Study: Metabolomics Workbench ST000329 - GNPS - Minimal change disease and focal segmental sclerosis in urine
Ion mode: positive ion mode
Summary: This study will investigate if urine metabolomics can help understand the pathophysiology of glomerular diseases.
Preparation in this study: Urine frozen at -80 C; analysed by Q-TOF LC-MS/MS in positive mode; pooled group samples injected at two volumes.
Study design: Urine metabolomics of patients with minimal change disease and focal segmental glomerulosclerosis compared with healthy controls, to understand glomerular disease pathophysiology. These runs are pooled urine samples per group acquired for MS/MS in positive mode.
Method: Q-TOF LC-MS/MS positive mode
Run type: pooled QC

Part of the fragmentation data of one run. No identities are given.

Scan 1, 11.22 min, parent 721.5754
trace (0-10%): m/z 257.220, 581.028, 296.125, 91.065, 372.234
minor (10-30%): m/z 334.290, 152.190
major (30-70%): m/z 59.060
dominant (70-100%): m/z 397.273, 721.582

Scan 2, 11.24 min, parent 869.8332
minor (10-30%): m/z 583.547
major (30-70%): m/z 584.568
dominant (70-100%): m/z 582.548

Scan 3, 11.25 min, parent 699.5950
trace (0-10%): m/z 369.342, 59.056, 690.948, 123.012, 159.004
minor (10-30%): m/z 429.295, 107.007, 83.084, 99.119
dominant (70-100%): m/z 105.000

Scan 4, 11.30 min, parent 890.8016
minor (10-30%): m/z 264.276, 327.288, 577.500, 617.525
major (30-70%): m/z 871.776, 484.334, 591.520, 589.514, 236.235
dominant (70-100%): m/z 603.533

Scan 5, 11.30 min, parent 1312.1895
trace (0-10%): m/z 226.949, 1079.750, 842.567, 869.772, 585.738
minor (10-30%): m/z 661.582, 673.707, 674.610, 672.560
dominant (70-100%): m/z 673.586

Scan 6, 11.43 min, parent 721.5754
trace (0-10%): m/z 121.949, 661.390, 397.377, 418.797
minor (10-30%): m/z 59.061, 397.320, 311.284, 607.401
major (30-70%): m/z 397.272
dominant (70-100%): m/z 721.577

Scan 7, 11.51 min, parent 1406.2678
trace (0-10%): m/z 727.760, 963.700, 728.809, 727.863, 94.025
minor (10-30%): m/z 728.640, 361.303, 701.729
dominant (70-100%): m/z 727.638, 701.624

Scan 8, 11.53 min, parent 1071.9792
minor (10-30%): m/z 121.106, 123.114, 149.133, 189.160, 163.149, 285.257, 135.114, 161.130, 159.114
dominant (70-100%): m/z 367.334

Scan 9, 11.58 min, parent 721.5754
minor (10-30%): m/z 147.116, 109.098, 161.130, 500.060, 97.099, 215.177, 159.124
major (30-70%): m/z 367.332, 397.270
dominant (70-100%): m/z 721.574

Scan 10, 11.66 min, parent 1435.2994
minor (10-30%): m/z 741.656, 715.706, 361.312, 730.652, 729.726
major (30-70%): m/z 729.643, 727.623, 1054.504
dominant (70-100%): m/z 715.642, 728.642

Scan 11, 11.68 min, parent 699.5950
minor (10-30%): m/z 123.005, 71.084, 97.097, 429.294, 153.156, 354.305, 656.909
major (30-70%): m/z 44.926, 83.087
dominant (70-100%): m/z 104.999

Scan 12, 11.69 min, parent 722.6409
minor (10-30%): m/z 216.921, 57.069, 663.429, 95.082
major (30-70%): m/z 147.107, 367.334, 415.278, 397.272, 283.243
dominant (70-100%): m/z 398.261

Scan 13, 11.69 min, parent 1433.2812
minor (10-30%): m/z 566.484, 671.383, 322.123, 361.297, 1171.661, 730.377, 580.556
major (30-70%): m/z 741.633
dominant (70-100%): m/z 727.624, 728.638

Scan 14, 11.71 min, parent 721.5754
trace (0-10%): m/z 293.195, 398.300, 650.328, 397.355, 117.864, 605.554, 567.963
minor (10-30%): m/z 59.059
major (30-70%): m/z 397.270
dominant (70-100%): m/z 721.575

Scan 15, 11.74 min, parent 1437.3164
trace (0-10%): m/z 731.655, 730.804, 729.802
minor (10-30%): m/z 362.307
dominant (70-100%): m/z 729.650, 730.654, 361.308

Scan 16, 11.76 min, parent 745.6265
major (30-70%): m/z 199.120, 356.303, 280.042, 91.927, 599.168, 576.013, 420.474, 588.933
dominant (70-100%): m/z 103.040, 167.205

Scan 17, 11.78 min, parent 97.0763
minor (10-30%): m/z 42.034, 56.069
major (30-70%): m/z 41.043, 56.051
dominant (70-100%): m/z 97.072

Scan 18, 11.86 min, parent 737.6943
minor (10-30%): m/z 81.068, 517.447, 519.550, 353.320, 450.424, 369.420, 449.417
major (30-70%): m/z 369.349, 109.102
dominant (70-100%): m/z 737.688

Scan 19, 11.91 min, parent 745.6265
major (30-70%): m/z 334.405, 472.887, 286.186, 324.025, 497.361, 472.962, 684.034, 274.272
dominant (70-100%): m/z 390.947, 71.082

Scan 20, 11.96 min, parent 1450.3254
trace (0-10%): m/z 702.594, 472.038, 864.286, 735.181, 763.053, 676.544
minor (10-30%): m/z 744.656, 841.280
dominant (70-100%): m/z 729.651, 743.669

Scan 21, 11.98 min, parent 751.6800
major (30-70%): m/z 744.115, 45.048, 630.384, 721.089, 667.586, 271.256, 366.422, 547.599, 366.316
dominant (70-100%): m/z 199.151

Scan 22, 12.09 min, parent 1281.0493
trace (0-10%): m/z 147.125, 467.317, 370.350, 455.315, 359.287
minor (10-30%): m/z 895.681
major (30-70%): m/z 197.082
dominant (70-100%): m/z 369.351

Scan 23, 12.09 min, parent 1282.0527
trace (0-10%): m/z 895.667, 331.177, 836.665, 896.682, 215.177, 198.083, 149.138
major (30-70%): m/z 197.081, 370.352
dominant (70-100%): m/z 369.352

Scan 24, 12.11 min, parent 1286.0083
trace (0-10%): m/z 1071.552, 283.300, 918.277
minor (10-30%): m/z 495.716, 222.075, 334.946, 866.681, 918.108, 569.947
dominant (70-100%): m/z 917.936

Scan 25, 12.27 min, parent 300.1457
minor (10-30%): m/z 270.110, 89.057, 151.017, 265.084, 264.112, 83.081, 282.136
major (30-70%): m/z 93.056, 300.144
dominant (70-100%): m/z 106.062

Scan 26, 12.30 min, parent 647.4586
trace (0-10%): m/z 383.198, 335.048, 591.391, 479.272, 216.124, 237.079, 362.165
minor (10-30%): m/z 441.287, 313.249
dominant (70-100%): m/z 647.459

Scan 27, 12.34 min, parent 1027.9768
trace (0-10%): m/z 984.988, 81.068, 369.351, 355.336, 707.696, 681.677
minor (10-30%): m/z 739.690
major (30-70%): m/z 1027.976, 695.703
dominant (70-100%): m/z 983.983

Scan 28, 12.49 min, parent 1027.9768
minor (10-30%): m/z 1022.597
major (30-70%): m/z 369.353, 695.696, 771.580, 739.712, 355.334, 705.655, 369.416
dominant (70-100%): m/z 983.979, 984.972

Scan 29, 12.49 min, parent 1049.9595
trace (0-10%): m/z 515.957, 768.575, 641.888, 913.619, 777.822, 615.987, 331.160, 858.127
minor (10-30%): m/z 641.812
dominant (70-100%): m/z 1049.947

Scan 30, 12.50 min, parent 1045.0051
trace (0-10%): m/z 983.979, 259.239, 369.428, 261.261, 1027.987
minor (10-30%): m/z 81.064, 217.190, 121.097, 611.519
dominant (70-100%): m/z 369.349

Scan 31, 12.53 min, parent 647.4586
trace (0-10%): m/z 572.433, 386.828, 477.695, 43.920, 441.134, 387.868
minor (10-30%): m/z 441.315, 247.947, 203.117
dominant (70-100%): m/z 647.464

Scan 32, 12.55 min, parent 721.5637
minor (10-30%): m/z 704.512, 397.325, 127.073, 580.574, 580.540, 385.413
major (30-70%): m/z 663.449, 684.680
dominant (70-100%): m/z 721.565, 397.265

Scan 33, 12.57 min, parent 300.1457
minor (10-30%): m/z 175.103, 272.128, 137.010
major (30-70%): m/z 108.084, 175.054, 168.055, 252.080, 264.816
dominant (70-100%): m/z 208.054, 106.068

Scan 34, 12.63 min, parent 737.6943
major (30-70%): m/z 269.219, 71.086, 381.232, 401.494, 691.535, 507.605, 200.874, 671.531
dominant (70-100%): m/z 369.343, 449.413

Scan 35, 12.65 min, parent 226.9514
trace (0-10%): m/z 124.004, 179.034
minor (10-30%): m/z 176.085, 91.022, 92.944, 218.258, 97.910, 194.189, 52.998
dominant (70-100%): m/z 90.981

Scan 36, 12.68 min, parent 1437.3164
trace (0-10%): m/z 731.669, 1079.710, 147.135, 729.832, 729.966, 1123.096
minor (10-30%): m/z 579.480, 730.732
major (30-70%): m/z 730.643
dominant (70-100%): m/z 729.642

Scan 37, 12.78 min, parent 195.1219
minor (10-30%): m/z 74.046, 188.855, 158.004, 135.064, 116.154, 119.962, 41.035, 154.131
major (30-70%): m/z 45.047
dominant (70-100%): m/z 45.029

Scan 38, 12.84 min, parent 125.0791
minor (10-30%): m/z 73.917, 82.871, 102.048
major (30-70%): m/z 81.046, 93.077, 93.057, 82.050
dominant (70-100%): m/z 84.962

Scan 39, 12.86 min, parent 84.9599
major (30-70%): m/z 41.416, 68.045, 81.517, 52.216, 45.942, 62.732, 75.421, 67.795
dominant (70-100%): m/z 40.969, 47.552

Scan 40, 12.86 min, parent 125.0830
major (30-70%): m/z 86.866, 80.045
dominant (70-100%): m/z 62.945, 84.960

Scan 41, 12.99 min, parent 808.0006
trace (0-10%): m/z 588.066
minor (10-30%): m/z 251.158, 419.091, 765.657, 167.993, 508.275, 86.877, 161.155, 192.129
dominant (70-100%): m/z 807.998

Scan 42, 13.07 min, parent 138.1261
trace (0-10%): m/z 121.098, 119.519, 133.485
minor (10-30%): m/z 81.304, 95.459, 42.385
major (30-70%): m/z 55.056
dominant (70-100%): m/z 94.064

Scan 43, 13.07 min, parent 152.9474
trace (0-10%): m/z 68.533, 50.504, 115.198, 72.361
minor (10-30%): m/z 42.453, 73.509, 65.064, 51.336, 90.551
dominant (70-100%): m/z 65.039

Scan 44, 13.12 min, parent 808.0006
trace (0-10%): m/z 135.129, 341.964, 328.341, 542.906, 343.703, 512.402, 472.974, 244.069
minor (10-30%): m/z 359.940
dominant (70-100%): m/z 808.005

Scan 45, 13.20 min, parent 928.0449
trace (0-10%): m/z 805.355, 808.341, 324.832, 488.909, 80.968
minor (10-30%): m/z 860.622, 646.529, 420.672
dominant (70-100%): m/z 121.049, 808.006

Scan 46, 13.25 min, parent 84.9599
trace (0-10%): m/z 41.003, 52.221, 74.979
minor (10-30%): m/z 62.751, 49.416
dominant (70-100%): m/z 40.970

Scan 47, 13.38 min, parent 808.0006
trace (0-10%): m/z 562.078, 53.916, 82.057, 356.113, 760.501, 485.239, 745.987
minor (10-30%): m/z 101.881, 235.734
dominant (70-100%): m/z 807.992

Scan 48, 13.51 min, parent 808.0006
minor (10-30%): m/z 767.805, 583.982, 303.719, 736.192, 627.417, 434.215, 86.909, 487.297, 330.655
dominant (70-100%): m/z 807.995

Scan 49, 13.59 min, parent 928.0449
minor (10-30%): m/z 121.047, 579.187, 133.931, 922.121, 808.552, 583.524, 121.098, 206.886, 747.141
dominant (70-100%): m/z 807.993

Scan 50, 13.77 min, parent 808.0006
minor (10-30%): m/z 77.093, 676.065, 229.056, 223.895, 688.956, 153.146
major (30-70%): m/z 385.035, 416.316, 730.839
dominant (70-100%): m/z 184.071

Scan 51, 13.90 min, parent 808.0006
trace (0-10%): m/z 346.302, 309.309, 735.133, 454.425, 123.033, 75.059, 676.822
minor (10-30%): m/z 676.766, 346.265
dominant (70-100%): m/z 808.003

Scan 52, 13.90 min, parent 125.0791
trace (0-10%): m/z 42.068, 107.138
minor (10-30%): m/z 83.057, 67.034, 101.882
major (30-70%): m/z 42.035
dominant (70-100%): m/z 40.971

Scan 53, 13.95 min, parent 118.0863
trace (0-10%): m/z 81.953
major (30-70%): m/z 59.075
dominant (70-100%): m/z 58.069, 118.083, 57.058

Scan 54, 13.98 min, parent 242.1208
trace (0-10%): m/z 211.089, 151.935, 200.093, 138.972, 169.082, 78.029, 167.079
minor (10-30%): m/z 168.046, 224.136
dominant (70-100%): m/z 106.063

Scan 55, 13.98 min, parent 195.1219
trace (0-10%): m/z 192.050, 86.107, 65.975, 75.019
minor (10-30%): m/z 43.065, 136.052, 175.955, 161.915, 180.781
dominant (70-100%): m/z 45.032
